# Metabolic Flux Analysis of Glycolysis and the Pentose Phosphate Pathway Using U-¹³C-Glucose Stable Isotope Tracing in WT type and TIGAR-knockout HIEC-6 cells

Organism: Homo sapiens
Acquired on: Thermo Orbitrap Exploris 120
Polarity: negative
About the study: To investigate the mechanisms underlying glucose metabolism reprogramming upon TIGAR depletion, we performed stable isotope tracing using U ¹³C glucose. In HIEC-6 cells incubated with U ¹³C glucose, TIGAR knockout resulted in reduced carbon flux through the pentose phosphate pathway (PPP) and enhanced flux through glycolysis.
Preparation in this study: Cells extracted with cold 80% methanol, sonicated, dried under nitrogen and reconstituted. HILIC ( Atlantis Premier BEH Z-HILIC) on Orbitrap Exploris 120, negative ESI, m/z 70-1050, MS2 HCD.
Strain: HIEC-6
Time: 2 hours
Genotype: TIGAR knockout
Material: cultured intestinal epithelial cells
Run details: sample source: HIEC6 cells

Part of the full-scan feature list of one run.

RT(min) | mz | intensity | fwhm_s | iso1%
5.05 | 688.1242 | 2.9e5 | 2 | 16
5.05 | 460.0579 | 2.8e5 | 3 | 14
5.05 | 556.1647 | 2.7e5 | 2 | 21
5.05 | 272.0074 | 2.5e5 | 2 | -
5.05 | 542.0608 | 2.2e5 | 4 | -
5.05 | 296.0987 | 2.1e5 | 2 | -
5.05 | 152.9958 | 8.0e5 | 2 | -
5.05 | 168.9893 | 4.2e5 | 3 | -
5.06 | 135.8948 | 5.7e5 | 4 | -
5.06 | 625.2573 | 1.9e5 | 2 | -
5.07 | 136.8917 | 1.5e6 | 5 | -
5.07 | 132.9002 | 2.9e5 | 15 | -
5.07 | 158.9391 | 1.6e6 | 3 | -
5.07 | 117.9287 | 1.5e6 | 15 | -
5.07 | 114.9341 | 7.1e5 | 6 | -
5.07 | 304.9791 | 4.6e5 | 22 | -
5.07 | 118.9269 | 4.0e5 | 11 | -
5.08 | 167.9972 | 3.4e5 | 3 | -
5.09 | 218.9583 | 2.8e5 | 42 | -
5.09 | 203.0230 | 2.4e5 | 2 | -
5.09 | 270.0030 | 2.3e5 | 28 | -
5.10 | 192.9114 | 7.5e5 | 5 | -
5.10 | 191.9838 | 6.2e5 | 2 | -
5.11 | 203.0230 | 2.7e5 | 2 | -
5.12 | 158.9391 | 1.4e6 | 2 | -
5.13 | 481.9828 | 4.9e5 | 13 | -
5.13 | 238.9688 | 2.4e5 | 38 | -
5.13 | 283.0286 | 1.8e5 | 13 | -
5.13 | 236.9713 | 1.4e6 | 11 | -
5.14 | 201.0255 | 1.7e6 | 15 | -
5.15 | 137.8919 | 2.0e5 | 15 | -
5.16 | 211.9292 | 2.2e5 | 7 | -
5.17 | 136.8917 | 1.5e6 | 3 | -
5.17 | 135.8948 | 5.9e5 | 5 | -
5.19 | 158.9391 | 1.4e6 | 4 | -
5.19 | 346.0557 | 5.2e5 | 3 | 10
5.19 | 211.9292 | 2.2e5 | 7 | -
5.19 | 202.0263 | 2.2e5 | 34 | -
5.20 | 99.9257 | 3.0e5 | 3 | -
5.20 | 78.9590 | 4.4e5 | 3 | -
5.21 | 306.0766 | 1.8e6 | 3 | 10
5.21 | 135.8948 | 6.1e5 | 2 | -
5.21 | 328.0585 | 3.6e5 | 3 | 15
5.21 | 350.0403 | 1.9e5 | 3 | 14
5.22 | 99.9257 | 3.2e5 | 2 | -
5.22 | 136.8917 | 1.7e6 | 4 | -
5.22 | 158.9391 | 1.5e6 | 3 | -
5.22 | 118.9269 | 3.6e5 | 7 | -
5.22 | 190.9860 | 2.5e5 | 4 | -
5.23 | 161.0455 | 3.9e5 | 3 | 10
5.23 | 192.9114 | 7.8e5 | 6 | -
5.23 | 191.9839 | 6.6e5 | 12 | -
5.23 | 664.1176 | 5.4e5 | 2 | 24
5.23 | 190.9860 | 2.5e5 | 5 | -
5.24 | 135.8948 | 6.0e5 | 3 | -
5.24 | 196.9045 | 2.7e5 | 31 | -
5.25 | 176.8953 | 6.1e5 | 2 | -
5.25 | 521.9834 | 3.2e5 | 26 | -
5.27 | 192.9114 | 7.8e5 | 4 | -
5.27 | 136.8917 | 1.6e6 | 1 | -
5.27 | 158.9391 | 1.9e6 | 2 | -
5.27 | 168.9893 | 4.8e5 | 5 | -
5.27 | 114.9493 | 2.9e5 | 22 | -
5.28 | 562.0358 | 5.6e5 | 2 | 15
5.28 | 644.0391 | 3.0e5 | 2 | 23
5.28 | 744.1055 | 2.7e5 | 2 | 32
5.28 | 724.0763 | 1.7e5 | 2 | 31
5.29 | 545.0707 | 1.4e6 | 3 | 11
5.29 | 684.0839 | 5.6e5 | 2 | 28
5.29 | 667.1187 | 6.1e5 | 3 | 18
5.30 | 168.0278 | 8.1e5 | 1 | -
5.30 | 135.8948 | 6.6e5 | 2 | -
5.30 | 250.0309 | 4.3e5 | 1 | -
5.30 | 238.9401 | 2.1e5 | 1 | -
5.30 | 115.9207 | 1.7e6 | 1 | -
5.30 | 318.0766 | 7.1e5 | 4 | -
5.30 | 150.0589 | 4.3e5 | 1 | -
5.30 | 853.1186 | 3.4e5 | 2 | -
5.30 | 403.5556 | 1.9e5 | 3 | -
5.31 | 831.1375 | 7.2e5 | 2 | 34
5.31 | 418.0017 | 3.2e5 | 2 | -
5.31 | 331.0240 | 2.7e5 | 2 | -
5.31 | 809.1553 | 2.2e5 | 2 | -
5.31 | 404.5591 | 1.9e5 | 3 | -
5.31 | 201.9813 | 1.7e6 | 1 | 8
5.32 | 231.0987 | 1.7e6 | 2 | 14
5.32 | 359.0448 | 1.5e6 | 3 | -
5.32 | 102.9320 | 9.5e5 | 3 | -
5.32 | 541.0334 | 6.5e5 | 3 | 32
5.32 | 121.9704 | 4.0e5 | 2 | -
5.32 | 134.0473 | 3.6e5 | 10 | -
5.32 | 248.9814 | 3.1e5 | 3 | -
5.32 | 248.9779 | 2.9e5 | 3 | -
5.32 | 331.0081 | 1.8e5 | 3 | -
5.32 | 266.9090 | 1.8e5 | 4 | -
5.32 | 350.0165 | 1.9e6 | 3 | 9
5.32 | 246.9712 | 1.8e6 | 3 | -
5.32 | 349.0187 | 1.7e6 | 2 | 10
5.32 | 243.9764 | 1.5e6 | 3 | 9
5.32 | 371.0006 | 1.2e6 | 3 | -
5.32 | 98.0247 | 1.2e6 | 3 | -
5.32 | 262.9846 | 1.2e6 | 3 | 12
5.32 | 261.9867 | 1.1e6 | 3 | -
5.32 | 111.0088 | 9.3e5 | 3 | -
5.32 | 138.9493 | 8.5e5 | 2 | -
5.32 | 132.0488 | 7.8e5 | 2 | -
5.32 | 225.9813 | 7.7e5 | 2 | -
5.32 | 116.9209 | 7.7e5 | 3 | -
5.32 | 140.9843 | 7.2e5 | 3 | -
5.32 | 137.9653 | 6.7e5 | 2 | -
5.32 | 361.0515 | 6.4e5 | 3 | 14
5.32 | 351.0255 | 5.6e5 | 2 | 17
5.32 | 147.0430 | 5.3e5 | 2 | -
5.32 | 195.0510 | 4.6e5 | 4 | -
5.32 | 225.9661 | 4.1e5 | 2 | -
5.32 | 132.9235 | 4.1e5 | 3 | -
5.32 | 373.0077 | 4.0e5 | 3 | -
5.32 | 244.9740 | 4.0e5 | 3 | -
5.32 | 198.9579 | 3.9e5 | 3 | -
5.32 | 133.0521 | 3.5e5 | 2 | -
5.32 | 109.9340 | 3.2e5 | 2 | -
5.32 | 565.0225 | 3.1e5 | 2 | -
5.32 | 308.0988 | 2.8e5 | 2 | -
5.32 | 216.9607 | 2.8e5 | 2 | -
5.32 | 85.9388 | 2.5e5 | 3 | -
5.32 | 187.9758 | 2.5e5 | 2 | -
5.32 | 353.0370 | 2.5e5 | 3 | -
5.32 | 263.9934 | 2.4e5 | 3 | -
5.32 | 305.9380 | 2.3e5 | 2 | -
5.32 | 154.9680 | 2.3e5 | 2 | -
5.32 | 137.9865 | 2.2e5 | 2 | -
5.32 | 106.0695 | 2.2e5 | 2 | -
5.32 | 578.9009 | 2.1e5 | 22 | -
5.32 | 550.0620 | 2.1e5 | 3 | -
5.32 | 142.9442 | 2.0e5 | 3 | -
5.32 | 141.9876 | 1.9e5 | 2 | -
5.32 | 265.1480 | 1.8e5 | 3 | -
5.32 | 731.0526 | 1.7e5 | 2 | -
5.32 | 203.0866 | 1.8e6 | 2 | -
5.32 | 201.0710 | 1.2e6 | 2 | -
5.32 | 104.0628 | 1.0e6 | 2 | -
5.32 | 86.9543 | 1.0e6 | 3 | -
5.32 | 352.0233 | 8.0e5 | 2 | 19
5.32 | 163.9657 | 6.5e5 | 3 | -
5.32 | 209.9500 | 5.5e5 | 3 | -
5.32 | 323.9485 | 5.1e5 | 2 | -
5.32 | 374.0051 | 4.7e5 | 3 | -
5.32 | 140.9811 | 4.0e5 | 3 | -
5.32 | 249.9847 | 3.7e5 | 2 | -
5.32 | 196.8949 | 3.2e5 | 2 | -
5.32 | 156.9599 | 2.9e5 | 2 | -
5.32 | 331.0549 | 2.3e5 | 2 | -
5.32 | 287.9867 | 2.3e5 | 3 | -
5.32 | 199.9865 | 2.2e5 | 3 | -
5.32 | 117.9191 | 2.2e5 | 2 | -
5.32 | 733.0594 | 2.1e5 | 2 | -
5.32 | 74.0247 | 2.0e5 | 4 | -
5.32 | 93.0207 | 1.8e5 | 4 | -
5.32 | 266.0048 | 1.7e5 | 4 | -
5.33 | 84.9387 | 1.5e6 | 3 | -
5.33 | 166.9603 | 1.3e6 | 3 | 7
5.33 | 371.9983 | 1.2e6 | 2 | -
5.33 | 151.0627 | 1.0e6 | 2 | -
5.33 | 339.0696 | 9.3e5 | 2 | 19
5.33 | 228.9607 | 7.8e5 | 3 | 13
5.33 | 263.9822 | 4.9e5 | 4 | -
5.33 | 540.0358 | 4.7e5 | 2 | -
5.33 | 563.0153 | 4.6e5 | 3 | -
5.33 | 372.9960 | 4.4e5 | 2 | -
5.33 | 133.0143 | 4.0e5 | 4 | -
5.33 | 221.0770 | 3.7e5 | 2 | -
5.33 | 83.9308 | 3.3e5 | 2 | -
5.33 | 530.0865 | 3.0e5 | 3 | -
5.33 | 113.9263 | 3.0e5 | 3 | -
5.33 | 85.0295 | 2.6e5 | 2 | -
5.33 | 202.9815 | 2.6e5 | 2 | -
5.33 | 562.0178 | 2.5e5 | 3 | -
5.33 | 85.0043 | 2.5e5 | 23 | -
5.33 | 375.0188 | 2.5e5 | 3 | -
5.33 | 332.8500 | 2.4e5 | 2 | -
5.33 | 330.0766 | 2.1e5 | 2 | -
5.33 | 178.8442 | 2.1e5 | 4 | -
5.33 | 506.0852 | 2.0e5 | 2 | -
5.33 | 191.0197 | 1.6e6 | 1 | -
5.33 | 186.9808 | 1.1e6 | 3 | -
5.33 | 218.0670 | 9.4e5 | 2 | -
5.33 | 187.9841 | 6.8e5 | 2 | -
5.33 | 218.9422 | 4.8e5 | 4 | -
5.33 | 430.0017 | 4.5e5 | 2 | -
5.33 | 159.9392 | 4.2e5 | 7 | -
5.33 | 103.9494 | 4.1e5 | 3 | -
5.33 | 203.9880 | 4.0e5 | 2 | -
5.33 | 228.9446 | 3.9e5 | 3 | -
5.33 | 89.0244 | 3.3e5 | 3 | -
5.33 | 542.0427 | 3.1e5 | 2 | -
5.33 | 442.0732 | 3.1e5 | 2 | -
5.33 | 211.0281 | 2.9e5 | 2 | -
5.33 | 360.0482 | 2.2e5 | 3 | -
5.33 | 552.0686 | 2.2e5 | 2 | -
5.33 | 464.0550 | 2.2e5 | 1 | -
